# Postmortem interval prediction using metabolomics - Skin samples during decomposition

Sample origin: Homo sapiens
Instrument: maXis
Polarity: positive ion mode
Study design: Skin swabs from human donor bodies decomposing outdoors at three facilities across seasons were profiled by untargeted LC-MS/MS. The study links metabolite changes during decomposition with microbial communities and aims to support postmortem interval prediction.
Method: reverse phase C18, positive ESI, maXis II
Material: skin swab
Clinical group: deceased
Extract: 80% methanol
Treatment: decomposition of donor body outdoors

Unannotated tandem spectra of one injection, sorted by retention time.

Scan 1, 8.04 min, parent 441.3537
99.082, 99
123.110, 96
187.098, 108
189.100, 92
255.165, 103
383.330, 137
423.327, 92
425.301, 95
425.340, 221
441.350, 999

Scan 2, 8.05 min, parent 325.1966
139.140, 109
143.095, 62
155.169, 93
167.113, 67
185.148, 92
212.970, 68
228.042, 73
271.249, 61
277.199, 85
325.197, 999

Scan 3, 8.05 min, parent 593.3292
279.231, 276
291.159, 225
293.198, 196
336.222, 243
481.203, 194
537.264, 200
589.444, 185
590.445, 351
591.427, 367
593.322, 999

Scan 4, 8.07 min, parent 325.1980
87.072, 503
97.105, 447
136.120, 298
149.108, 298
194.107, 404
265.247, 999
267.192, 305
284.274, 305
323.251, 361
323.309, 425

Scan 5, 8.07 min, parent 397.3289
125.130, 277
132.103, 221
157.087, 249
215.165, 224
219.101, 224
235.197, 228
251.199, 235
379.328, 312
395.356, 652
397.324, 999

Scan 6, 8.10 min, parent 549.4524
93.067, 240
121.098, 366
161.132, 353
189.110, 212
265.117, 215
277.212, 495
279.238, 215
295.229, 999
321.252, 227
547.367, 387

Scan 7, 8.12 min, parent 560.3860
96.091, 116
173.109, 94
279.173, 112
335.232, 112
383.309, 151
411.297, 999
412.298, 246
413.299, 94
488.364, 102
558.447, 114

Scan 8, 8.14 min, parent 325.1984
109.101, 74
135.115, 67
159.118, 83
191.153, 65
212.206, 79
266.242, 119
267.128, 80
269.210, 121
299.261, 83
325.196, 999

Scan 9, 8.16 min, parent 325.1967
99.042, 115
137.136, 100
155.089, 85
167.996, 86
185.105, 78
212.003, 86
256.266, 90
263.985, 76
323.340, 81
325.199, 999

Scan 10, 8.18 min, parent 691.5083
115.079, 52
117.094, 53
118.089, 47
175.135, 72
371.241, 51
389.249, 90
447.293, 61
505.342, 53
545.370, 57
691.512, 999

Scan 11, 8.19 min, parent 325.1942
111.081, 141
211.060, 117
247.245, 134
249.141, 119
285.273, 186
306.251, 158
323.016, 119
323.164, 106
323.295, 121
325.194, 999

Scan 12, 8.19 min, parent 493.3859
93.076, 283
110.107, 180
141.078, 211
166.161, 191
171.105, 188
174.097, 194
175.082, 243
181.049, 197
491.332, 311
493.388, 999

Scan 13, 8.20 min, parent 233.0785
96.999, 999
117.130, 360

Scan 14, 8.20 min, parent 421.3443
107.087, 122
141.093, 158
178.169, 128
180.994, 180
227.176, 122
283.202, 117
285.238, 169
395.228, 113
405.339, 137
421.350, 999

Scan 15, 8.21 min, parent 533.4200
107.051, 203
139.102, 252
143.104, 225
224.204, 595
242.197, 255
259.208, 225
260.208, 197
279.236, 413
436.338, 216
531.385, 999

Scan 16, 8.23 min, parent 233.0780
194.088, 116
231.415, 41
233.076, 999

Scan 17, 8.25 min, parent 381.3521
81.068, 686
97.090, 643
107.081, 610
143.077, 796
145.091, 610
173.138, 754
181.060, 635
185.137, 999
189.151, 635
255.210, 931

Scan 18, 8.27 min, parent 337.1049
109.092, 580
193.204, 354
199.148, 427
210.183, 556
221.225, 999
240.152, 411
252.175, 443
319.310, 371
335.243, 395
335.304, 620

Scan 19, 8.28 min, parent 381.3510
123.114, 342
125.130, 261
160.120, 187
163.147, 213
193.138, 184
250.055, 187
301.288, 193
361.342, 203
379.340, 303
381.346, 999

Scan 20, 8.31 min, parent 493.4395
124.079, 163
215.135, 120
229.186, 748
230.200, 201
367.325, 160
457.329, 118
477.277, 129
491.373, 108
491.397, 158
493.437, 999

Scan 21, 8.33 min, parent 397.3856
83.083, 187
86.099, 219
161.135, 359
189.146, 181
207.213, 205
245.192, 202
352.362, 181
377.201, 199
395.358, 288
397.384, 999

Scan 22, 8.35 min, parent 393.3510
83.083, 384
139.153, 569
149.141, 390
174.090, 423
185.126, 450
201.147, 423
227.178, 688
253.178, 337
309.252, 549
393.352, 999

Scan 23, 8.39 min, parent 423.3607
95.087, 420
109.102, 468
191.176, 561
205.176, 386
217.191, 394
229.170, 379
257.215, 390
257.235, 405
421.328, 431
423.357, 999

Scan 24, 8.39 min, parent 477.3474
121.066, 85
137.120, 85
194.067, 84
237.195, 120
339.271, 136
443.347, 94
461.313, 129
475.338, 117
475.409, 81
477.348, 999

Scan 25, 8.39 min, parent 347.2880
147.055, 130
151.120, 23
203.179, 68
331.328, 75
333.307, 111
341.291, 66
347.290, 999

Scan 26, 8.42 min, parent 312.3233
109.102, 139
127.118, 102
149.040, 126
149.058, 145
211.175, 94
238.144, 110
256.234, 94
310.241, 98
310.291, 124
312.323, 999

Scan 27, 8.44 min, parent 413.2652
145.112, 36
146.111, 35
185.130, 32
253.174, 40
255.231, 38
301.142, 137
302.142, 74
353.322, 41
395.364, 37
413.261, 999

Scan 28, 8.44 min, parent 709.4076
577.248, 28
579.289, 43
607.329, 30
651.294, 47
651.341, 71
653.347, 38
654.358, 42
707.392, 569
707.563, 30
709.415, 999

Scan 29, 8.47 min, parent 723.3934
465.210, 35
481.135, 40
499.140, 71
521.261, 50
555.202, 123
611.268, 63
667.328, 152
668.305, 48
721.422, 39
723.389, 999

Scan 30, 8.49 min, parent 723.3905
175.135, 56
421.210, 52
487.352, 52
555.215, 61
667.326, 68
669.298, 56
720.503, 57
721.391, 146
721.505, 51
723.396, 999

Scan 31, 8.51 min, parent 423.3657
95.085, 555
169.085, 198
180.994, 276
205.195, 315
237.049, 218
259.175, 195
287.244, 179
327.226, 209
367.191, 195
423.362, 999

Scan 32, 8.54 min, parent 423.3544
180.984, 557
205.197, 949
237.054, 507
255.068, 706
283.222, 514
283.264, 606
349.158, 621
367.173, 614
385.259, 578
423.361, 999

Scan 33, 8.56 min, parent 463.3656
127.074, 547
127.144, 492
136.073, 452
139.068, 999
157.111, 444
317.244, 682
319.293, 547
321.272, 460
417.368, 762
445.384, 492

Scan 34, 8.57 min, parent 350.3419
112.076, 48
127.108, 29
154.124, 29
171.118, 27
184.163, 28
234.077, 24
254.239, 32
261.178, 32
331.175, 28
350.340, 999

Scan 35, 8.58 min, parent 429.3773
157.104, 385
171.112, 300
211.148, 484
229.201, 305
261.174, 309
271.200, 480
297.218, 332
411.364, 999
412.361, 444
427.335, 358

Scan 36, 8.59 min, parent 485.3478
153.095, 311
182.159, 290
185.135, 459
198.091, 506
265.251, 418
295.227, 324
297.129, 304
451.299, 297
483.291, 999
483.405, 283

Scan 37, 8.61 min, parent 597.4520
177.119, 250
280.228, 220
285.205, 253
299.265, 226
423.280, 244
423.362, 999
424.366, 494
425.351, 220
595.402, 288
597.454, 399

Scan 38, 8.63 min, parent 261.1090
174.284, 71
261.110, 999

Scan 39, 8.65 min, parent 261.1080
260.145, 44
261.065, 125
261.107, 999
261.160, 16
261.226, 55

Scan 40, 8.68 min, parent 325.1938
155.012, 126
164.142, 133
228.147, 174
256.265, 105
261.157, 103
267.132, 171
269.115, 114
307.264, 121
323.329, 162
325.197, 999

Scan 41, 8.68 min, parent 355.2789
173.128, 583
189.109, 486
195.195, 389
222.057, 680
223.035, 527
255.011, 694
296.301, 305
353.261, 999
353.345, 694

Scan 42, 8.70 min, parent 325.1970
205.193, 105
249.138, 107
252.115, 93
256.260, 90
265.233, 90
325.194, 999

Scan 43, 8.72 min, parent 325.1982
97.102, 119
179.149, 88
207.134, 73
216.937, 67
269.124, 128
283.206, 88
297.259, 132
308.218, 88
323.192, 101
325.199, 999

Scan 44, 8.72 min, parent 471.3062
171.092, 38
194.212, 42
213.121, 75
216.178, 40
297.273, 38
353.281, 38
430.327, 37
453.369, 52
469.357, 86
471.306, 999

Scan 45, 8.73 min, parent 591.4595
177.093, 108
254.990, 112
293.254, 101
297.185, 108
297.245, 155
309.191, 132
407.324, 127
589.393, 355
589.439, 167
591.455, 999

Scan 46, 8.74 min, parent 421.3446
159.164, 74
173.129, 134
174.136, 155
177.167, 106
180.990, 114
191.180, 193
217.156, 999
218.156, 153
403.323, 116
421.341, 865

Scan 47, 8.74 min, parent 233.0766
123.051, 85
218.184, 101
233.075, 999

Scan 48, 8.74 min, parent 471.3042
130.084, 128
162.094, 121
177.129, 112
211.166, 107
238.105, 114
266.258, 114
297.267, 119
313.226, 128
428.366, 110
471.300, 999

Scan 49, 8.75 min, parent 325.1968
123.123, 129
125.135, 122
157.991, 93
257.252, 112
279.063, 139
307.199, 120
309.197, 134
322.337, 103
323.268, 139
325.198, 999

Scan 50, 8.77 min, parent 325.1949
138.983, 617
177.167, 793
193.064, 999
267.234, 675
271.304, 176
305.248, 705
308.226, 500
323.208, 779

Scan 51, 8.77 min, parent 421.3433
161.061, 337
175.144, 287
180.983, 674
217.154, 999
232.164, 275
237.057, 312
293.129, 425
349.168, 283
353.304, 304
421.339, 708

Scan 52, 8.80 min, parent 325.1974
214.132, 31
243.085, 87
267.068, 80
269.134, 93
305.140, 73
305.192, 54
305.246, 93
307.297, 81
325.198, 999

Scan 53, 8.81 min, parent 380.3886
163.105, 999
179.145, 658
198.180, 645
253.201, 873
324.299, 594
339.218, 620
340.287, 898
347.336, 658
378.194, 670
378.300, 645

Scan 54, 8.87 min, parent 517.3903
97.100, 244
189.122, 179
207.100, 325
233.113, 272
235.096, 223
235.125, 288
287.173, 179
515.335, 189
515.415, 176
517.386, 999

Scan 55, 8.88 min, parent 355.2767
111.019, 131
118.068, 143
179.102, 117
196.116, 317
233.186, 137
240.061, 117
284.281, 185
335.174, 183
339.243, 108
355.281, 999

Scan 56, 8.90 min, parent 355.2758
99.116, 71
167.057, 55
178.165, 77
280.260, 53
285.244, 43
353.248, 77
353.302, 90
353.334, 102
353.370, 88
355.279, 999

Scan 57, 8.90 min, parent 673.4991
137.102, 101
204.146, 88
321.245, 94
335.215, 101
341.218, 85
374.295, 84
670.923, 95
671.311, 92
671.506, 173
673.493, 999

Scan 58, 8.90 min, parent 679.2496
101.073, 229
253.114, 160
337.105, 295
338.097, 231
365.066, 156
365.132, 999
366.148, 354
675.485, 268
676.538, 299
677.516, 160

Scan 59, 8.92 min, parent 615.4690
199.128, 172
233.063, 168
277.212, 348
315.188, 157
321.265, 178
333.167, 252
333.203, 170
336.251, 168
577.451, 192
615.466, 999

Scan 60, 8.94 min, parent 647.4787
101.061, 168
185.146, 152
297.265, 166
337.099, 665
339.271, 211
367.248, 189
644.451, 162
644.560, 174
645.512, 152
647.472, 999

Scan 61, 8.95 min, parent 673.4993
211.105, 45
340.287, 43
391.255, 78
393.297, 49
415.041, 43
627.368, 42
654.488, 67
655.486, 42
671.520, 74
673.505, 999

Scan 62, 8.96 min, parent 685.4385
243.079, 83
279.176, 78
297.166, 82
319.208, 74
401.227, 99
423.375, 78
587.388, 101
615.499, 74
683.480, 78
685.442, 999

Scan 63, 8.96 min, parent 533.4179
97.099, 452
116.074, 569
137.096, 430
163.113, 525
178.127, 474
252.194, 540
268.226, 613
515.433, 642
531.337, 999
531.396, 649

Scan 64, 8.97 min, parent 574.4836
291.164, 89
292.233, 63
293.218, 114
295.224, 93
337.103, 120
430.333, 67
571.481, 70
572.435, 98
572.505, 90
574.484, 999

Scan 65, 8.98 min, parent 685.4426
278.240, 78
279.198, 153
281.176, 77
342.217, 78
367.233, 70
389.314, 81
399.201, 117
683.452, 125
683.576, 92
685.435, 999

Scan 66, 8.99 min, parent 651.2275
209.195, 110
253.135, 110
337.041, 169
337.104, 999
338.047, 114
338.103, 224
340.304, 170
367.240, 183
648.528, 258
649.480, 115

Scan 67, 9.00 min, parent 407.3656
109.104, 832
121.106, 619
134.086, 714
135.121, 928
145.112, 666
187.142, 726
189.168, 642
231.159, 785
269.235, 999
405.342, 666

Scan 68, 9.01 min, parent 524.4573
124.090, 134
211.119, 150
224.149, 131
224.199, 999
225.210, 159
242.208, 722
243.210, 197
260.212, 159
506.451, 593
507.447, 169

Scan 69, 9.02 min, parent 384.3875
97.088, 189
178.085, 184
198.178, 184
203.177, 117
232.209, 159
237.169, 223
382.252, 134
382.365, 92
382.415, 159
384.383, 999

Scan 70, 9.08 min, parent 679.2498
138.920, 81
215.159, 90
264.198, 153
337.005, 93
337.109, 583
338.107, 88
365.075, 169
365.139, 999
366.129, 125
677.485, 219

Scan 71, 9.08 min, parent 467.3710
95.080, 130
161.034, 119
183.136, 132
243.126, 130
273.129, 164
300.016, 117
410.290, 125
464.448, 162
465.318, 125
467.377, 999

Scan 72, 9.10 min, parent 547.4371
95.086, 115
115.071, 84
117.086, 101
257.146, 85
291.195, 146
320.231, 133
337.091, 119
426.295, 93
545.393, 115
547.432, 999

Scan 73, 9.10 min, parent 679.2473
197.128, 153
238.221, 155
241.157, 149
297.281, 149
337.103, 973
338.102, 216
365.130, 999
366.140, 280
676.534, 222
677.466, 240

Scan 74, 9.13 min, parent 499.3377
143.063, 628
170.159, 999
175.117, 685
264.179, 785
353.294, 685
403.345, 743
459.370, 857
469.330, 743
480.439, 956
497.434, 642

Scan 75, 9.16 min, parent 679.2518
267.267, 118
337.091, 481
337.115, 438
338.101, 175
365.137, 999
366.100, 124
366.131, 334
675.506, 193
677.443, 269
677.513, 285

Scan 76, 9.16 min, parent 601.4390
281.249, 136
291.188, 179
317.124, 188
317.172, 745
319.225, 209
365.138, 269
411.358, 999
412.368, 267
598.439, 146
599.470, 429

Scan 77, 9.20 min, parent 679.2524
295.913, 88
337.065, 117
337.106, 393
354.341, 107
358.180, 102
365.028, 111
365.137, 999
376.263, 86
675.482, 109
677.528, 111

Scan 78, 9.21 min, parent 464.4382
124.092, 147
133.101, 60
150.000, 137
200.196, 832
223.150, 110
446.328, 107
446.409, 147
462.313, 120
462.474, 124
464.435, 999

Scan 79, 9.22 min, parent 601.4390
185.083, 108
317.173, 999
318.174, 222
319.151, 131
319.198, 222
411.366, 416
441.336, 120
599.424, 265
599.470, 235
601.434, 838

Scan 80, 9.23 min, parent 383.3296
97.105, 124
152.159, 86
159.074, 121
164.150, 83
207.190, 94
247.236, 104
312.321, 149
381.197, 82
381.304, 102
383.325, 999

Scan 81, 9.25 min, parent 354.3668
102.081, 741
112.111, 999
230.144, 935
270.264, 370
284.294, 677
352.346, 773

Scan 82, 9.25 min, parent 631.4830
277.218, 117
315.282, 117
327.259, 96
363.336, 92
425.395, 114
441.373, 107
628.433, 104
629.437, 100
629.488, 300
631.486, 999

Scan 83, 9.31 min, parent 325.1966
133.094, 217
139.064, 157
261.882, 196
269.136, 164
306.322, 196
325.200, 999

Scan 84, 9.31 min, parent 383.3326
97.102, 102
105.062, 95
149.135, 120
175.112, 105
245.229, 97
247.204, 102
325.346, 128
365.237, 137
381.139, 95
383.328, 999

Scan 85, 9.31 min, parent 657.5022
282.242, 48
311.276, 44
336.264, 63
339.274, 44
341.214, 47
373.209, 51
374.262, 45
655.320, 43
655.486, 101
657.502, 999

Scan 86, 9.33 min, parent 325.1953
143.108, 163
256.239, 84
261.890, 130
267.169, 68
323.184, 133
325.200, 999

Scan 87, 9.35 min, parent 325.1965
99.085, 92
163.153, 86
211.070, 17
261.873, 64
263.711, 30
287.229, 95
325.201, 999

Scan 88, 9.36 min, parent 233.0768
131.068, 47
233.076, 999

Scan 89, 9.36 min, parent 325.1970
109.040, 23
279.244, 81
323.169, 100
323.198, 90
325.197, 999

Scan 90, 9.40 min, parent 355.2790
165.042, 137
222.060, 134
322.243, 121
355.279, 999

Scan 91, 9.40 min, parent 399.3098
118.101, 49
182.106, 248
227.126, 207
328.162, 131
345.231, 278
361.243, 128
397.290, 146
397.341, 597
397.426, 169
399.313, 999

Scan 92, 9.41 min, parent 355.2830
191.011, 894
222.062, 999
335.279, 582
351.906, 708
353.252, 645
353.275, 645
353.312, 749
353.369, 520

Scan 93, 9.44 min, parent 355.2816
222.053, 178
355.281, 999

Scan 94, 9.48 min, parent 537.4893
148.124, 124
179.148, 197
263.247, 156
264.248, 133
279.242, 124
281.258, 203
282.285, 130
408.789, 163
436.314, 126
537.491, 999

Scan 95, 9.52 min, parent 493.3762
138.994, 426
167.089, 410
265.790, 442
269.136, 491
318.780, 442
381.260, 999
381.289, 442
446.400, 426
460.465, 393
491.735, 524

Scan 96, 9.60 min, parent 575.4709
112.082, 613
179.137, 563
227.196, 603
249.195, 573
275.204, 563
319.216, 999
337.111, 821
365.139, 742
572.424, 752
572.473, 742

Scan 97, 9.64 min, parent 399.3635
81.075, 241
97.053, 191
111.124, 185
121.025, 188
163.116, 159
259.165, 162
284.218, 159
337.091, 256
397.345, 159
399.362, 999

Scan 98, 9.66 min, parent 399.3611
111.086, 526
158.100, 116
161.128, 401
205.196, 481
337.107, 366
355.286, 285
397.381, 375
399.366, 999

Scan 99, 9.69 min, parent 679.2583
165.097, 33
243.114, 33
267.145, 40
337.106, 374
338.102, 85
365.058, 71
365.133, 999
366.139, 182
367.154, 31
677.523, 54

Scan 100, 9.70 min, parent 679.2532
211.141, 50
337.041, 46
337.106, 571
338.106, 92
365.131, 999
366.144, 161
366.350, 42
367.122, 42
394.314, 46
677.548, 81
